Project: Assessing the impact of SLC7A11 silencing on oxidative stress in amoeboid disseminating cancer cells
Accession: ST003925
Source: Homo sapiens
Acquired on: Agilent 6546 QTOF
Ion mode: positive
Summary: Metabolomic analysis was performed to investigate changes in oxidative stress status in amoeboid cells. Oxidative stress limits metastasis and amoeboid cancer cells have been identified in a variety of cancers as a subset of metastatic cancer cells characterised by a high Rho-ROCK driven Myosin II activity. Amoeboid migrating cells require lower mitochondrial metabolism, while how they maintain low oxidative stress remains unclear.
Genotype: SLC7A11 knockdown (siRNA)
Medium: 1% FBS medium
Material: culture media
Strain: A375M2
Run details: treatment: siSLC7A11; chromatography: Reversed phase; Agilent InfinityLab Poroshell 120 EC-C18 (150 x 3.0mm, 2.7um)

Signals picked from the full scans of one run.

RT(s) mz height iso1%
470 262.162 9.6e3 -
470 477.010 6.6e3 -
471 247.086 3.1e4 13
471 486.121 2.7e4 23
471 404.190 1.4e4 36
471 275.108 1.3e4 -
471 180.086 1.1e4 -
471 508.103 9.5e3 -
471 165.029 6.1e3 -
471 699.216 6.1e3 -
472 635.394 1.1e4 -
472 505.030 8.9e3 -
472 696.970 7.7e3 -
472 197.988 6.3e3 -
472 827.096 5.9e3 -
472 585.154 5.8e3 -
472 367.035 5.6e3 -
472 505.042 5.4e3 -
473 657.151 3.7e4 24
473 104.063 2.8e4 -
473 202.052 2.7e4 -
473 679.133 2.7e4 29
473 306.096 2.6e4 -
473 184.041 2.4e4 -
473 269.054 2.2e4 -
473 542.988 2.0e4 20
473 651.134 1.8e4 29
473 494.145 1.5e4 44
473 260.089 1.4e4 -
473 385.241 1.4e4 -
473 131.037 1.3e4 -
473 485.355 1.3e4 -
473 160.022 1.2e4 -
473 549.004 1.2e4 -
473 444.142 1.2e4 -
473 527.021 1.1e4 -
473 251.075 1.1e4 -
473 160.041 1.1e4 -
473 673.117 1.1e4 -
473 118.071 1.0e4 -
473 127.061 9.9e3 -
473 133.053 9.6e3 -
473 407.223 9.0e3 -
473 718.950 7.9e3 -
473 893.041 7.8e3 -
473 262.076 7.3e3 -
473 784.894 6.9e3 -
473 899.056 6.9e3 -
473 558.953 6.7e3 -
473 120.051 6.6e3 -
473 860.174 6.4e3 -
473 609.218 5.5e3 -
473 865.042 5.5e3 -
473 877.071 5.5e3 -
473 866.191 5.5e3 -
473 336.150 5.4e3 -
474 166.093 2.9e4 -
474 532.103 2.0e4 25
474 538.121 1.8e4 29
474 564.970 1.6e4 -
474 119.079 1.4e4 -
474 570.987 1.3e4 -
474 326.076 8.7e3 -
474 183.057 7.9e3 -
474 261.073 7.1e3 -
474 752.028 7.1e3 -
474 719.163 6.9e3 65
474 558.956 6.1e3 -
474 855.096 5.9e3 -
474 740.930 5.9e3 -
475 132.051 2.4e4 -
475 117.056 2.2e4 -
475 319.134 1.5e4 -
475 227.100 1.3e4 -
475 136.075 1.1e4 -
475 146.059 8.9e3 -
475 249.083 8.5e3 -
475 223.049 8.3e3 -
475 516.126 6.5e3 -
475 579.152 6.4e3 -
475 702.985 5.7e3 -
475 724.032 5.5e3 -
475 108.059 5.5e3 -
476 512.127 1.1e4 -
476 339.123 1.1e4 -
476 234.059 1.0e4 -
476 320.078 8.3e3 -
476 245.184 6.7e3 -
476 129.044 6.1e3 -
477 577.124 2.0e4 32
477 364.017 1.2e4 27
477 190.016 7.8e3 -
477 390.130 6.2e3 -
477 506.113 6.0e3 -
477 250.037 5.9e3 -
477 599.105 5.6e3 -
478 204.032 3.6e4 -
478 518.209 3.4e4 36
478 397.108 2.6e4 -
478 353.132 2.4e4 31
